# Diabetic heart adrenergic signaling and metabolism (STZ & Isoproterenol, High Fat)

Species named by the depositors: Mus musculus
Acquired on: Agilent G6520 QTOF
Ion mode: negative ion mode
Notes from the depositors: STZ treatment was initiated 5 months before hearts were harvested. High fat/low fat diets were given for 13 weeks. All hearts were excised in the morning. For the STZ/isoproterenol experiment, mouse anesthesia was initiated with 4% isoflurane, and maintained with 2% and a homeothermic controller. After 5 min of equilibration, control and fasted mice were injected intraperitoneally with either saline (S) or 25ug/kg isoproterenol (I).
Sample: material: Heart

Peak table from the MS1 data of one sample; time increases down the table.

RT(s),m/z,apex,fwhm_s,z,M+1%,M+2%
124,333.155,8.6e2,14,-,-,-
124,160.045,6.5e2,11,-,-,-
125,693.656,1.0e3,6,-,-,-
125,991.959,8.7e2,7,-,-,-
126,299.046,1.2e3,8,-,-,-
126,225.022,1.1e3,5,-,-,-
126,266.804,1.1e3,8,-,-,-
126,617.482,1.1e3,7,-,-,-
126,527.254,1.0e3,10,-,-,-
126,76.971,9.8e2,26,-,-,-
126,257.927,9.5e2,6,-,-,-
126,481.204,7.3e2,10,-,-,-
126,365.354,7.2e2,10,-,-,-
126,373.060,7.0e2,8,-,-,-
126,406.296,6.6e2,12,-,-,-
127,94.926,1.2e3,11,-,-,-
127,844.601,1.1e3,10,-,-,-
127,912.664,1.1e3,5,-,-,-
127,471.201,9.6e2,15,-,-,-
127,369.242,9.1e2,6,-,-,-
127,631.288,8.7e2,15,-,-,-
127,937.999,8.4e2,9,-,-,-
127,439.175,7.9e2,12,-,-,-
127,959.704,7.6e2,7,-,-,-
127,903.435,7.0e2,8,-,-,-
127,930.699,6.2e2,9,-,-,-
127,110.998,5.8e2,5,-,-,-
128,786.629,1.2e3,12,-,-,-
128,880.660,1.0e3,7,-,-,-
128,429.183,9.4e2,11,-,-,-
128,425.172,8.8e2,12,-,-,-
128,706.585,7.8e2,14,-,-,-
128,411.177,7.3e2,16,-,-,-
128,864.662,5.7e2,7,-,-,-
129,427.175,1.2e3,12,-,-,-
129,877.674,1.2e3,7,1,69,-
129,703.579,1.0e3,13,-,-,-
129,503.209,9.8e2,9,-,-,-
129,644.570,9.5e2,14,-,-,-
129,573.245,9.2e2,8,-,-,-
129,984.715,7.8e2,5,-,-,-
129,772.367,7.2e2,9,-,-,-
129,838.700,6.7e2,9,-,-,-
129,961.712,6.4e2,5,-,-,-
130,736.648,1.2e3,8,-,-,-
130,691.980,1.1e3,7,-,-,-
130,499.200,1.0e3,10,-,-,-
130,702.612,9.7e2,15,-,-,-
130,661.341,8.6e2,11,-,-,-
130,824.640,8.4e2,8,-,-,-
130,705.573,8.3e2,14,-,-,-
130,825.618,8.2e2,16,-,-,-
130,730.637,7.1e2,9,-,-,-
130,654.567,6.5e2,5,-,-,-
130,1123.026,6.2e2,18,-,-,-
130,748.375,5.7e2,7,-,-,-
131,739.339,1.1e3,12,1,51,-
131,1091.239,1.0e3,14,1,95,73
131,372.303,1.0e3,17,-,-,-
131,992.953,8.2e2,18,-,-,-
131,1089.239,7.9e2,8,1,81,-
131,374.294,7.5e2,10,-,-,-
131,357.139,7.3e2,7,-,-,-
131,772.361,7.3e2,9,-,-,-
132,101.933,7.3e2,11,-,-,-
132,421.299,7.0e2,13,-,-,-
132,673.593,6.9e2,6,-,-,-
132,767.560,6.7e2,9,-,-,-
132,749.372,6.5e2,8,-,-,-
133,369.138,9.5e2,10,-,-,-
133,455.183,6.8e2,8,-,-,-
133,740.635,6.3e2,11,-,-,-
134,823.638,1.1e3,16,-,-,-
134,659.543,1.1e3,14,1,63,-
134,739.622,9.5e2,12,-,-,-
134,859.929,8.9e2,15,-,-,-
134,1025.976,5.9e2,18,-,-,-
135,701.613,1.2e3,9,-,-,-
135,1135.995,8.2e2,17,-,-,-
135,409.267,6.6e2,6,-,-,-
135,693.555,6.2e2,12,-,-,-
136,877.947,1.2e3,19,-,-,-
136,654.461,1.0e3,12,-,-,-
136,701.603,1.0e3,10,-,-,-
136,960.976,9.2e2,12,-,-,-
136,842.965,8.8e2,13,-,-,-
136,439.293,8.2e2,9,-,-,-
136,861.924,6.9e2,10,-,-,-
136,617.273,6.8e2,5,-,-,-
137,115.921,8.7e2,11,-,-,-
137,359.120,7.9e2,8,-,-,-
137,714.413,7.8e2,8,-,-,-
137,381.259,7.1e2,13,-,-,-
137,1021.987,6.8e2,12,-,-,-
138,615.896,1.1e3,18,-,-,-
138,599.497,1.0e3,7,-,-,-
138,631.986,9.1e2,15,-,-,-
138,383.144,7.3e2,4,-,-,-
139,516.163,8.4e2,10,-,-,-
139,1023.977,8.0e2,12,-,-,-
